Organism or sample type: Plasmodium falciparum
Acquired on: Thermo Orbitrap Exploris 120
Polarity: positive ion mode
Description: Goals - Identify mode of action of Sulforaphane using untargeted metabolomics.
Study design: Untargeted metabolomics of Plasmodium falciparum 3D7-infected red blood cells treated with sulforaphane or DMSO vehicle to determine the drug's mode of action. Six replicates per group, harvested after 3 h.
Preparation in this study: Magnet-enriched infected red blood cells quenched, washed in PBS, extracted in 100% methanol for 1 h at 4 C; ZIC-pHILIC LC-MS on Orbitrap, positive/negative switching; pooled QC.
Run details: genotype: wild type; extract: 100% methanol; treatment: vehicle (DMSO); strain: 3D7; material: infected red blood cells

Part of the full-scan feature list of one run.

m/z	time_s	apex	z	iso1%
690.545	371	7.6e5	-	-
393.311	371	7.2e5	-	-
227.166	371	6.7e5	-	-
679.430	371	6.3e5	-	-
734.462	371	5.3e5	-	-
671.623	372	2.4e6	-	-
670.867	372	2.1e6	-	-
491.299	372	1.8e6	-	-
636.402	372	1.7e6	-	-
228.173	372	1.7e6	-	-
482.325	372	1.6e6	-	-
676.227	372	1.6e6	-	-
435.332	372	1.5e6	-	-
468.345	372	1.4e6	-	-
654.113	372	1.4e6	-	-
510.392	372	1.3e6	1	54
508.377	372	1.2e6	-	-
113.337	372	1.2e6	-	-
369.238	372	1.1e6	-	-
239.139	372	9.6e5	-	-
661.529	372	9.5e5	-	-
630.444	372	9.3e5	-	-
651.190	372	9.2e5	-	-
710.554	372	9.0e5	-	-
494.360	372	8.6e5	-	-
198.149	372	8.2e5	-	-
452.314	372	7.7e5	-	-
662.918	372	7.2e5	-	-
100.112	372	6.5e5	-	-
467.360	372	5.4e5	-	-
80.037	372	5.3e5	-	-
209.165	373	2.2e6	-	-
689.334	373	1.9e6	-	-
77.394	373	1.7e6	-	-
130.086	373	1.6e6	-	-
469.339	373	1.5e6	1	46
343.296	373	1.5e6	-	-
203.086	373	1.4e6	-	-
632.401	373	1.4e6	-	-
226.180	373	1.3e6	-	-
566.428	373	1.2e6	-	-
707.046	373	1.2e6	-	-
649.811	373	1.2e6	-	-
695.506	373	1.1e6	-	-
436.335	373	1.0e6	-	-
356.255	373	1.0e6	-	-
582.495	373	8.4e5	-	-
680.873	373	7.8e5	-	-
671.724	373	7.3e5	-	-
672.026	373	6.9e5	-	-
212.092	374	2.3e6	-	-
442.266	374	2.1e6	-	-
246.170	374	1.7e6	-	-
597.433	374	1.6e6	-	-
81.017	374	1.6e6	-	-
229.155	374	1.5e6	-	-
489.271	374	1.5e6	-	-
412.797	374	1.4e6	-	-
485.334	374	1.3e6	-	-
680.013	374	1.2e6	-	-
671.350	374	1.1e6	-	-
547.323	374	1.0e6	-	-
632.200	374	9.1e5	-	-
228.123	374	8.1e5	-	-
244.154	374	6.1e5	-	-
297.156	375	1.8e6	-	-
189.123	375	1.8e6	-	-
334.174	375	1.0e6	-	-
178.144	375	9.2e5	-	-
208.133	375	6.3e5	-	-
394.189	375	5.7e5	-	-
299.081	376	1.4e6	-	-
147.076	376	8.7e5	-	-
148.097	376	8.1e5	-	-
419.214	376	5.0e5	-	-
84.734	376	3.6e5	-	-
113.071	376	3.5e5	-	-
214.253	376	3.2e5	-	-
809.589	376	9.3e5	-	-
811.647	376	8.8e5	-	-
827.700	376	8.2e5	1	50
744.590	376	6.9e5	1	48
730.574	376	5.2e5	-	-
746.604	376	4.6e5	-	-
830.720	376	4.5e5	-	-
803.691	376	4.3e5	-	-
816.650	376	4.3e5	-	-
800.673	376	4.2e5	-	-
794.445	376	4.0e5	-	-
314.280	376	3.6e5	-	-
714.508	376	3.2e5	-	-
87.401	376	3.2e5	-	-
763.531	376	2.9e5	-	-
790.682	376	2.7e5	-	-
765.610	376	2.7e5	-	-
839.701	377	6.3e5	1	54
87.736	377	6.2e5	-	-
90.746	377	6.1e5	-	-
742.539	377	5.7e5	1	50
837.547	377	3.5e5	-	-
